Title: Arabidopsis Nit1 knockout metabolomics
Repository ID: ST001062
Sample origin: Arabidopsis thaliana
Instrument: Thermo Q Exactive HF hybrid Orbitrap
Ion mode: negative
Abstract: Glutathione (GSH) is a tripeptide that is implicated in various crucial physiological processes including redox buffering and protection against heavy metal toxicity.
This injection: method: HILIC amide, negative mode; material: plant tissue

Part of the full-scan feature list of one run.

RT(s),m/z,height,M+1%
512,158.0199,5.5e5,-
512,254.9913,3.3e5,-
512,176.0436,2.9e5,-
512,389.0583,2.8e5,-
512,105.0312,2.8e5,-
513,74.0234,3.4e6,-
513,238.0428,1.7e6,-
513,385.1217,5.6e5,-
513,100.9324,5.3e5,-
513,343.0986,4.9e5,-
513,295.0672,3.1e5,-
513,400.1114,3.0e5,-
513,218.0668,2.9e5,-
513,517.1641,2.5e5,-
513,172.0219,2.5e5,-
513,255.0545,2.3e5,-
513,376.1098,2.2e5,-
513,103.0025,2.2e5,-
513,135.0288,2.2e6,7
513,149.0446,1.9e6,9
513,231.0597,8.5e5,-
513,235.0458,8.3e5,7
513,116.0059,5.3e5,-
513,367.0744,5.0e5,-
513,302.0722,4.5e5,-
513,272.0867,4.3e5,-
513,353.0365,4.2e5,-
513,163.0240,4.0e5,-
513,131.0340,4.0e5,-
513,244.9633,3.7e5,-
513,197.9895,3.6e5,-
513,434.0789,2.8e5,-
513,306.0486,2.2e5,-
514,225.0038,1.8e6,10
514,146.0448,9.4e5,-
514,254.0155,4.0e5,-
514,189.0123,3.8e5,-
514,344.1104,2.7e5,-
514,275.0411,2.4e5,-
514,221.0299,2.3e5,-
514,280.0133,2.2e5,-
514,146.9650,1.6e6,-
514,260.0250,9.0e5,-
514,174.0401,7.2e5,-
514,217.9916,4.3e5,-
514,308.9923,3.9e5,-
515,332.0837,3.1e6,11
515,254.9818,6.0e5,-
515,299.0974,2.9e5,-
516,329.0830,5.4e5,-
516,269.0881,4.1e5,-
516,231.9975,2.5e5,-
516,401.1417,6.6e5,-
517,285.0819,3.7e6,8
517,95.0239,2.1e6,-
517,263.0999,1.4e6,11
517,301.0558,7.6e5,-
517,199.0331,5.0e5,-
517,111.0189,4.2e5,-
517,130.6333,2.7e5,-
517,439.1173,2.6e5,-
517,131.4588,2.4e5,-
517,216.0235,1.8e6,3
517,473.1627,1.2e6,16
517,88.9868,6.4e5,-
517,194.0414,4.7e5,-
517,186.0514,4.0e5,-
517,303.0949,3.7e5,-
517,70.0285,3.5e5,-
517,133.4361,2.2e5,-
517,132.5919,2.1e5,-
518,404.1049,2.0e6,-
518,116.0342,1.2e6,-
518,190.0351,1.1e6,-
518,98.0235,4.9e5,-
518,271.9745,4.3e5,-
518,173.0084,3.7e5,-
518,532.1529,3.1e5,-
518,168.9703,2.2e5,-
518,231.0233,1.3e6,-
518,300.0815,1.2e6,-
518,308.9921,4.7e5,-
518,206.0488,3.5e5,-
518,231.0620,2.8e5,-
518,323.0081,2.6e5,-
518,387.1148,2.1e5,-
518,320.0924,5.0e5,-
518,290.9816,2.9e5,-
518,367.0341,2.8e5,-
519,134.0168,3.3e6,-
519,598.0954,6.6e5,-
519,383.1147,9.5e5,-
519,96.9684,7.9e5,-
519,105.0737,5.1e5,-
519,304.0130,4.8e5,-
519,131.0342,4.4e5,-
519,250.0754,3.8e5,-
519,514.1679,2.6e5,-
519,318.0996,2.5e5,-
519,129.0313,2.4e5,-
519,359.0453,2.2e5,-
519,168.0270,2.2e5,-
520,168.9899,7.5e5,-
520,183.9701,4.2e5,-
520,148.0572,6.7e5,-
520,151.0762,4.8e5,-
520,214.0330,3.3e5,-
521,147.0419,2.6e6,7
521,331.0553,1.3e6,-
521,337.0634,1.2e6,-
521,148.2245,8.7e5,-
521,143.9121,8.5e5,-
521,353.0370,7.2e5,-
521,143.9137,5.5e5,-
521,245.9712,5.4e5,-
521,293.0993,3.5e5,-
521,421.0663,3.3e5,-
521,145.5609,5.9e5,-
521,105.0181,5.7e5,-
521,146.5310,5.5e5,-
522,229.9371,2.3e5,-
523,146.0394,2.3e6,-
523,129.0183,2.1e6,-
523,343.1236,1.7e6,-
523,321.1416,1.5e6,-
523,221.0664,1.5e6,-
523,242.0516,9.9e5,-
523,101.0232,8.6e5,-
523,278.0520,8.3e5,-
523,133.0400,8.0e5,-
523,371.1663,7.7e5,-
523,209.0451,6.6e5,-
523,218.0667,6.5e5,-
523,219.0983,6.1e5,-
523,233.0301,6.0e5,-
523,215.0323,5.6e5,-
523,161.0447,5.5e5,-
523,99.0075,5.1e5,-
523,234.0254,4.1e5,-
523,117.0181,4.1e5,-
523,265.0567,4.0e5,-
523,339.0723,3.5e5,-
523,261.0730,3.4e5,-
523,287.0344,3.3e5,-
523,365.1054,3.3e5,-
523,142.0136,3.0e5,-
523,272.0656,3.0e5,-
523,223.0609,2.3e5,-
523,241.0466,2.3e5,-
523,305.0451,2.2e6,-
523,488.1627,2.0e6,19
523,91.0024,1.9e6,-
523,207.0506,1.8e6,-
523,158.0450,1.6e6,-
523,325.0567,1.5e6,21
523,516.2048,1.4e6,-
523,202.0352,1.4e6,-
523,87.0075,1.1e6,-
523,221.0300,9.6e5,-
523,96.0443,9.3e5,-
523,111.0076,7.6e5,-
523,209.0299,7.4e5,-
523,248.0775,5.9e5,-
523,193.0348,5.9e5,-
523,283.0494,5.0e5,-
523,275.0411,5.0e5,-
523,132.0291,4.9e5,-
523,278.9814,4.9e5,-
523,88.9868,4.7e5,-
523,286.1048,4.7e5,-
523,286.9741,4.6e5,-
523,217.0827,4.4e5,-
523,219.0506,4.3e5,-
523,223.0246,4.2e5,-
523,295.0672,4.0e5,-
523,359.0979,3.8e5,-
523,85.0282,3.7e5,-
523,145.0133,3.6e5,-
523,148.0322,3.3e5,-
523,367.0522,3.2e5,-
523,419.0475,3.0e5,-
523,249.0617,2.6e5,-
523,167.0437,2.4e5,-
524,103.0025,2.1e5,-
524,389.1447,8.2e5,-
524,196.0539,3.7e5,-
524,514.1680,2.9e5,-
524,117.0181,2.8e5,-
524,556.1654,1.2e6,-
524,383.0840,4.9e5,-
525,477.1131,8.4e5,16
525,429.1047,3.9e5,-
526,147.0289,2.3e6,-
526,251.0409,1.0e6,8
526,231.0233,9.1e5,5
526,182.9962,8.2e5,-
526,299.0264,7.4e5,-
526,194.0123,3.1e5,-
526,150.0221,3.0e5,-
526,108.0113,2.8e5,-
526,525.1214,2.5e5,14
526,135.0179,5.8e5,-
527,188.0559,4.7e5,11
527,604.1741,4.1e5,20
528,347.0347,4.1e5,10
528,416.1415,2.3e5,-
528,146.9649,2.9e6,-
528,267.0724,1.6e6,10
528,254.0155,3.3e5,-
529,332.0837,3.7e6,9
529,135.0288,2.1e6,-
529,370.1105,1.3e6,12
529,326.1320,4.3e5,-
529,403.1097,2.3e5,-
529,382.1106,2.3e5,-
529,269.0881,5.6e5,9
529,341.1091,5.4e5,16
529,353.1205,3.5e5,-
529,196.0094,2.6e5,-
530,149.0446,2.5e6,5
530,91.0024,1.9e6,-
530,131.0452,1.3e6,-
530,135.0288,2.9e6,4
530,105.0182,2.9e5,-
530,133.0495,2.8e5,-
530,366.1268,2.2e5,-
530,255.1059,3.7e6,6
530,163.0604,1.3e6,6
530,166.0430,8.2e5,-
530,480.0934,7.6e5,20
530,112.9845,7.0e5,-
530,448.2238,3.2e5,-
530,228.0359,3.0e5,-
530,358.1583,2.8e5,6
531,146.9650,3.1e6,-
531,475.1309,8.0e5,22
531,377.0859,3.8e5,-
531,250.0181,2.9e5,-
531,507.1570,2.7e5,21
532,254.0154,4.8e5,7
533,217.9915,1.8e6,5
533,289.0181,2.2e5,-
533,288.1204,3.0e5,17
534,317.0550,3.2e6,9
534,128.0343,2.4e6,-
534,171.0056,1.1e6,-
534,132.9846,4.2e5,-
534,322.0393,2.9e5,6
534,248.9219,2.4e5,-
534,133.0172,6.0e5,-
535,101.0234,3.7e5,-
535,146.0449,1.9e6,-
535,406.1209,9.7e5,12
535,343.1248,2.5e5,-
536,146.9650,2.2e6,-
536,227.9365,2.3e5,-
536,243.0180,2.2e5,-
536,91.0024,1.8e6,-
536,346.0560,1.1e6,11
536,480.0936,1.1e6,18
536,371.0949,2.2e5,-
537,299.0999,1.2e6,9
537,132.9863,3.0e5,-
538,217.0827,9.4e5,11
539,128.0343,2.3e6,-
539,328.0588,6.2e5,-
539,272.0891,2.8e5,-
539,267.0724,1.9e6,9
539,613.1614,1.7e6,23
539,231.9316,1.3e6,-
539,635.1436,8.5e5,28
539,251.0409,8.3e5,12
539,177.0397,7.5e5,-
539,76.5188,6.8e5,-
539,89.0232,5.5e5,-
539,87.0075,4.7e5,-
539,191.0555,3.4e5,12
539,76.5202,3.3e5,-
539,221.0664,3.0e5,-
539,187.9412,3.0e5,-
539,544.1463,2.5e5,25
539,330.0681,2.3e5,-
541,249.0551,9.0e5,9
541,146.0449,9.4e5,-
541,146.9649,5.3e5,-
542,404.1049,1.1e6,-
542,391.0546,3.0e5,-
542,630.1137,2.4e5,33
542,323.0288,1.8e6,11
542,229.0117,2.6e5,-
542,104.0341,2.6e5,-
543,113.0345,6.4e5,5
543,485.1644,3.2e6,19
543,91.0024,2.0e6,-
543,224.0675,1.1e6,9
543,507.1461,7.0e5,23
543,566.1147,6.0e5,23
543,480.1477,4.7e5,20
543,549.1630,3.5e5,26
543,60.5192,2.6e5,-
543,243.0753,2.2e5,-
544,264.0604,5.9e5,9
545,276.0726,5.3e5,14
545,327.0561,4.5e5,-
546,217.9916,8.7e5,5
546,112.9845,5.4e5,-
546,187.1195,2.7e5,-
547,91.0578,3.5e5,-
547,133.0076,2.9e5,-
547,220.0264,2.3e5,-
547,134.0416,6.8e5,-
547,433.1203,2.3e5,15
548,135.0288,3.0e6,-
548,207.0506,2.5e6,8
548,168.9804,2.1e6,-
548,239.0772,8.7e5,9
548,129.0183,7.4e5,4
548,111.0076,3.8e5,-
548,474.1471,2.3e5,-
548,268.0863,4.3e5,-
548,250.0933,2.6e5,-
548,173.0084,2.4e5,-
548,91.0024,1.8e6,-
548,91.0580,1.2e6,-
548,131.6133,2.1e5,-
549,134.0416,1.3e6,-
549,233.1505,8.4e5,-
549,71.0125,7.5e5,-
549,290.0688,7.5e5,8
549,453.2206,3.3e5,-
549,116.0059,2.5e5,-
549,383.1789,2.2e5,-
549,114.0185,1.6e6,3
549,305.0451,1.4e6,-
549,193.0348,1.1e6,-
549,225.0038,1.1e6,-
549,87.0075,1.0e6,-
549,175.0241,7.5e5,7
549,275.0412,3.6e5,-
549,319.0309,3.3e5,-
549,325.0568,3.2e5,-
549,353.0185,2.8e5,-
549,274.1048,2.6e5,-
549,75.0074,2.5e5,-
549,130.1954,2.5e5,-
549,133.9015,2.5e5,-
549,272.9586,2.4e5,-
549,438.0209,2.2e5,-
549,105.0181,2.2e5,-
549,308.9923,2.1e5,-
549,261.0731,2.1e5,-
550,303.0239,5.5e5,10
550,314.0378,3.7e5,-
550,231.9553,2.8e5,-
550,235.0458,2.1e5,-
550,307.1150,1.0e6,10
550,209.0299,4.6e5,-
551,262.0570,1.2e6,-
551,548.1840,2.7e6,18
551,297.0829,4.9e5,-
551,96.9684,3.6e5,-
552,461.1518,2.2e6,14
552,478.1419,1.5e6,19
552,189.0511,4.4e5,-
552,415.1462,3.2e5,15
552,499.1313,2.9e5,28
552,513.1235,2.5e5,-
552,653.2162,2.2e5,-
553,254.0705,8.1e5,9
553,152.0013,2.7e5,-
553,182.0122,2.8e6,5
553,236.0233,2.5e6,7
553,274.1047,6.5e5,13
553,271.0496,4.2e5,8
553,134.0339,3.6e5,6
553,172.0608,8.0e5,8
553,233.0778,4.2e5,-
553,132.0245,3.7e5,-
554,358.0558,3.8e5,18
554,387.0573,2.6e5,-
555,128.0343,2.2e6,-
555,217.0075,1.2e6,-
555,146.9649,7.0e5,-
555,112.9845,5.8e5,-
555,315.0966,3.1e5,18
556,473.1516,3.2e5,18
556,88.9868,2.2e5,-
557,245.0544,9.6e5,-
557,133.0188,4.7e5,-
558,133.0401,3.3e5,-
558,217.9915,2.8e5,-
558,96.9684,7.1e5,-
558,217.0575,3.0e5,-
559,91.0024,2.0e6,-
559,112.9845,5.2e5,-
559,101.0234,4.8e5,-
560,96.9684,7.3e5,-
560,168.0423,2.0e6,-
560,146.9650,9.8e5,-
560,101.0232,5.7e5,-
